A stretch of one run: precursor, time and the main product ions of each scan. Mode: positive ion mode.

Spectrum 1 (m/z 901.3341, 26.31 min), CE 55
strong (>30%): 789.961 127.979 334.288 82.870 620.158 64.940

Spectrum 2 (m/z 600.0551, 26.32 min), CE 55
strong (>30%): 417.057 472.796 449.194 182.964 58.963

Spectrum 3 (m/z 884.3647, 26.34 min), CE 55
strong (>30%): 558.753 201.158 783.977 353.712

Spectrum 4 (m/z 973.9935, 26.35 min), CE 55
strong (>30%): 782.007 755.752 281.286 295.283 87.987 144.932 75.008 103.921 166.081

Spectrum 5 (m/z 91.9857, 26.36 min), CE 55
strong (>30%): 67.827 65.654 64.977

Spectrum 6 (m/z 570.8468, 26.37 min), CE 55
strong (>30%): 131.053 216.797 154.981 297.073 178.007

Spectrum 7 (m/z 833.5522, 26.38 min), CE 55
strong (>30%): 596.321 267.100 146.985 136.851

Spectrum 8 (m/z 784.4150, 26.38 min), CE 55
strong (>30%): 654.405 381.989 351.999 141.129

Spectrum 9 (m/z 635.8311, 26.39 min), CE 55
strong (>30%): 220.803 102.056 521.166 168.848 146.145

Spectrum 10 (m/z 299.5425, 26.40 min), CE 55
strong (>30%): 68.713 69.095 79.431 63.445 117.443 55.772 52.799 57.020 51.197 53.936

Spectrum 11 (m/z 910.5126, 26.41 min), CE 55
strong (>30%): 589.392 137.089 893.856 706.794 483.443 222.010 150.104

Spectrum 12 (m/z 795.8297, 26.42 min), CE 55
strong (>30%): 225.813 455.530 710.323 215.140 121.872 575.500 250.762 155.157 87.041

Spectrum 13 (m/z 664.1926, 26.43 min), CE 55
strong (>30%): 167.044 515.603 136.922 65.911 57.058

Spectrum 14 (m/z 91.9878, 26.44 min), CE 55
strong (>30%): 58.548 54.044 66.284

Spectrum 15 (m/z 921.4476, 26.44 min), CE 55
strong (>30%): 117.548 449.186 105.497 178.472 88.807 92.232 378.378 75.599

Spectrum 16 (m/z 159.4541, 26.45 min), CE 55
strong (>30%): 87.944 112.691 80.328

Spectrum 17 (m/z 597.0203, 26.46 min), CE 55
strong (>30%): 506.403 142.555 55.864 98.040 196.779 233.572

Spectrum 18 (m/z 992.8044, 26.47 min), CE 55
strong (>30%): 660.897 274.301 201.018 259.061 88.968 261.186

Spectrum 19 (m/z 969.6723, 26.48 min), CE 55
strong (>30%): 593.842 232.178 465.366 260.814

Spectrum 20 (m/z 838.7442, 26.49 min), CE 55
strong (>30%): 91.984 738.035 425.837 352.682 224.226 211.205 344.220

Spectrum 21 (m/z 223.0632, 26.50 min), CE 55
strong (>30%): 57.980 150.061 93.490 84.235 135.370 66.202

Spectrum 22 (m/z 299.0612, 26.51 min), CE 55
strong (>30%): 182.681 193.795 179.641 133.512 74.581 59.675

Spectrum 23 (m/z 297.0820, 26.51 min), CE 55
strong (>30%): 81.331 106.954 129.819 167.358 261.394 103.785 239.057 70.255 69.315 65.558 51.219

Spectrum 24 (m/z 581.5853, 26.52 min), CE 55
strong (>30%): 432.418 484.557 367.946 73.003

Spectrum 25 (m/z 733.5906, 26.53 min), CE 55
strong (>30%): 120.939 535.897 539.896 170.068 158.855 69.076

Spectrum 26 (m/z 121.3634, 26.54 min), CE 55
strong (>30%): 108.990 68.229 69.365 63.228 111.802 50.551 68.563 62.634

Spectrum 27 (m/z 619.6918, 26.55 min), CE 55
strong (>30%): 556.046 352.016 581.904 160.060 527.704 534.815 239.112 295.014

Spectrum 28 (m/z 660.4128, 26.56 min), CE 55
strong (>30%): 123.311 327.631 103.382 71.295 80.886 76.815 53.248 59.912 56.088

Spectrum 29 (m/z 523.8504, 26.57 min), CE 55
strong (>30%): 93.300 195.694 201.120 87.439

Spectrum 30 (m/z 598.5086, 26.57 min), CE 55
strong (>30%): 524.568 197.086 277.519 56.938 139.651 128.759 116.341 148.615

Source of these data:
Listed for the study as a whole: Human (Intestinal bacteria), Mouse (Intestinal bacteria), Bacteroides (B.fragilis and B.thetaiotaomicron)
MS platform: Thermo Q-Exactive HF
Study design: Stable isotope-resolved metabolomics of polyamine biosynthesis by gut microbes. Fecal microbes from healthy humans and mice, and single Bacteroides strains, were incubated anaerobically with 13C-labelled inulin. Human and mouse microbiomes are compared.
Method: Fmoc-derivatization-LC-HRMS
Material: microbial cells
Treatment: 13C-labelled inulin tracer
Time: 24 h
Project: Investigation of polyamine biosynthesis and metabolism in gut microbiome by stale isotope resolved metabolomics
